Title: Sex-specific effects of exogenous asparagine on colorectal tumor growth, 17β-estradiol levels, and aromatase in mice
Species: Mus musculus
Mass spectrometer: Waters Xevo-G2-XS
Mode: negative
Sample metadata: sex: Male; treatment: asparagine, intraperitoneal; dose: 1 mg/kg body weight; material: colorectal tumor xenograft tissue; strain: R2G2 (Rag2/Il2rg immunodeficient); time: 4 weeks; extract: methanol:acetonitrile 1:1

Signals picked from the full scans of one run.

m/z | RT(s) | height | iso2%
723.482 | 4 | 1.1e3 | -
283.263 | 7 | 5.0e3 | -
778.569 | 7 | 1.6e3 | -
297.148 | 7 | 1.4e3 | -
255.232 | 7 | 7.6e3 | -
231.943 | 7 | 1.4e3 | -
284.264 | 8 | 1.1e3 | -
297.151 | 9 | 1.6e3 | -
279.229 | 9 | 2.7e3 | -
253.215 | 9 | 1.5e3 | -
305.817 | 11 | 1.2e3 | -
282.248 | 13 | 1.3e3 | -
713.998 | 13 | 1.1e3 | -
727.500 | 14 | 1.2e3 | -
231.940 | 15 | 1.5e3 | -
255.229 | 16 | 7.5e3 | -
279.232 | 17 | 2.7e3 | -
778.572 | 17 | 1.6e3 | -
873.693 | 18 | 1.1e3 | -
282.248 | 18 | 1.4e3 | -
859.684 | 19 | 1.4e3 | -
282.251 | 19 | 1.4e3 | -
241.214 | 20 | 1.1e3 | -
256.231 | 20 | 1.4e3 | -
722.509 | 20 | 1.3e3 | -
141.018 | 21 | 9.4e3 | -
199.024 | 21 | 3.6e3 | -
498.929 | 21 | 3.5e3 | -
140.024 | 21 | 2.7e3 | -
236.978 | 21 | 1.8e3 | -
713.490 | 21 | 1.7e3 | -
114.008 | 21 | 1.6e3 | -
742.534 | 21 | 1.3e3 | -
730.568 | 21 | 1.2e3 | -
144.018 | 21 | 4.2e3 | -
186.980 | 21 | 3.2e3 | -
253.081 | 21 | 2.4e3 | -
289.027 | 21 | 2.0e3 | -
98.948 | 21 | 1.8e3 | -
108.985 | 21 | 1.7e3 | -
81.974 | 21 | 1.3e3 | -
165.019 | 21 | 1.2e3 | -
239.066 | 22 | 5.5e3 | -
353.158 | 22 | 4.5e3 | -
132.018 | 22 | 4.4e3 | -
158.034 | 22 | 3.8e3 | -
116.023 | 22 | 2.6e3 | -
166.990 | 22 | 2.1e3 | -
764.574 | 22 | 1.6e3 | -
223.061 | 22 | 1.5e3 | -
194.044 | 22 | 1.4e3 | -
143.034 | 22 | 1.3e3 | -
227.055 | 22 | 6.6e3 | -
441.199 | 22 | 2.7e3 | -
172.049 | 22 | 2.6e3 | -
184.049 | 22 | 2.1e3 | -
146.034 | 22 | 1.8e3 | -
170.034 | 22 | 1.6e3 | -
131.034 | 22 | 1.6e3 | -
305.078 | 22 | 1.4e3 | -
723.474 | 22 | 1.3e3 | -
155.033 | 22 | 4.3e3 | -
694.953 | 22 | 3.5e3 | -
351.052 | 22 | 3.3e3 | -
744.950 | 22 | 3.2e3 | -
644.955 | 22 | 2.9e3 | -
844.942 | 22 | 2.5e3 | -
341.178 | 22 | 2.4e3 | -
317.136 | 22 | 2.3e3 | -
285.113 | 22 | 2.2e3 | -
196.049 | 22 | 2.0e3 | -
680.953 | 22 | 1.8e3 | -
894.938 | 22 | 1.7e3 | -
730.950 | 22 | 1.5e3 | -
327.161 | 22 | 1.4e3 | -
198.062 | 22 | 1.4e3 | -
778.573 | 22 | 1.4e3 | -
183.030 | 22 | 1.3e3 | -
322.975 | 22 | 1.3e3 | -
944.933 | 22 | 1.2e3 | -
269.119 | 22 | 1.1e4 | -
93.007 | 22 | 9.6e3 | -
152.974 | 22 | 8.6e3 | -
182.034 | 22 | 5.1e3 | -
509.328 | 22 | 5.0e3 | 17
480.968 | 22 | 4.6e3 | -
105.918 | 22 | 4.6e3 | -
283.108 | 22 | 3.8e3 | -
200.044 | 22 | 3.5e3 | -
794.947 | 22 | 3.4e3 | -
544.964 | 22 | 3.3e3 | -
530.964 | 22 | 3.0e3 | -
594.958 | 22 | 2.8e3 | -
580.962 | 22 | 2.6e3 | -
630.957 | 22 | 2.1e3 | -
353.991 | 22 | 2.1e3 | -
103.919 | 22 | 2.0e3 | -
270.118 | 22 | 1.8e3 | -
123.000 | 22 | 1.8e3 | -
276.131 | 22 | 1.6e3 | -
89.013 | 22 | 1.4e3 | -
459.288 | 22 | 1.3e3 | -
374.985 | 22 | 1.3e3 | -
161.033 | 22 | 1.2e3 | -
349.239 | 23 | 1.0e4 | -
119.024 | 23 | 8.5e3 | -
430.970 | 23 | 7.7e3 | -
444.970 | 23 | 6.0e3 | -
494.968 | 23 | 5.2e3 | -
199.006 | 23 | 3.8e3 | -
257.968 | 23 | 2.7e3 | -
318.978 | 23 | 2.4e3 | -
314.955 | 23 | 1.9e3 | -
539.245 | 23 | 1.5e3 | -
201.020 | 23 | 1.4e3 | -
459.293 | 23 | 1.2e3 | -
215.000 | 23 | 1.1e3 | -
394.973 | 23 | 7.9e3 | -
344.978 | 23 | 6.8e3 | -
339.975 | 23 | 5.2e3 | 15
308.002 | 23 | 3.3e3 | -
346.974 | 23 | 3.1e3 | -
218.982 | 23 | 2.6e3 | -
433.209 | 23 | 2.4e3 | -
152.033 | 23 | 2.3e3 | -
378.154 | 23 | 2.2e3 | -
107.023 | 23 | 2.0e3 | -
202.024 | 23 | 1.9e3 | -
393.228 | 23 | 1.5e3 | -
91.029 | 23 | 1.3e3 | -
617.203 | 23 | 1.2e3 | -
365.234 | 23 | 9.0e3 | -
351.219 | 23 | 7.1e3 | -
350.122 | 23 | 2.9e3 | -
377.066 | 23 | 2.9e3 | -
363.016 | 23 | 2.0e3 | -
109.028 | 23 | 1.9e3 | -
462.202 | 23 | 1.8e3 | -
194.986 | 24 | 1.0e4 | -
244.984 | 24 | 6.5e3 | -
461.125 | 24 | 4.0e3 | -
661.280 | 24 | 3.8e3 | -
559.333 | 24 | 2.7e3 | -
581.311 | 24 | 2.5e3 | -
639.300 | 24 | 2.0e3 | -
887.537 | 24 | 1.8e3 | -
333.133 | 24 | 1.6e3 | -
597.308 | 24 | 1.5e3 | -
347.150 | 24 | 1.4e3 | -
797.459 | 24 | 1.3e3 | -
153.017 | 24 | 1.2e4 | -
333.006 | 24 | 9.8e3 | -
533.290 | 24 | 4.6e3 | -
759.485 | 24 | 4.2e3 | -
661.436 | 24 | 4.1e3 | -
531.300 | 24 | 3.5e3 | -
553.283 | 24 | 3.4e3 | 27
775.484 | 24 | 3.0e3 | -
377.070 | 24 | 2.8e3 | -
781.472 | 24 | 2.0e3 | -
299.106 | 24 | 1.5e3 | -
168.028 | 24 | 1.4e3 | -
549.286 | 24 | 1.3e3 | -
517.026 | 24 | 1.1e3 | -
367.215 | 24 | 1.0e4 | -
466.915 | 24 | 9.3e3 | -
753.440 | 24 | 7.4e3 | 22
96.958 | 24 | 7.3e3 | -
493.332 | 24 | 6.9e3 | -
477.300 | 24 | 5.5e3 | -
395.245 | 24 | 5.2e3 | -
203.000 | 24 | 4.4e3 | -
550.280 | 24 | 4.4e3 | -
953.590 | 24 | 4.2e3 | 30
787.349 | 24 | 3.8e3 | 23
809.334 | 24 | 2.5e3 | 26
435.203 | 24 | 2.0e3 | -
609.175 | 24 | 1.8e3 | -
797.468 | 24 | 1.5e3 | -
317.209 | 24 | 1.4e3 | -
145.039 | 24 | 1.1e3 | -
789.511 | 24 | 1.1e3 | -
237.114 | 25 | 5.4e3 | -
296.228 | 25 | 5.0e3 | -
261.989 | 25 | 3.2e3 | -
939.588 | 25 | 2.8e3 | 32
547.302 | 25 | 2.5e3 | -
819.508 | 25 | 2.1e3 | -
739.431 | 25 | 2.0e3 | -
263.130 | 25 | 1.6e3 | -
221.002 | 25 | 1.5e3 | -
637.301 | 25 | 1.5e3 | -
505.298 | 25 | 1.3e3 | -
575.331 | 25 | 1.3e3 | -
339.004 | 25 | 1.2e3 | -
421.001 | 25 | 6.4e3 | -
457.250 | 25 | 5.0e3 | -
243.973 | 25 | 4.8e3 | -
411.240 | 25 | 4.8e3 | -
439.272 | 25 | 3.5e3 | -
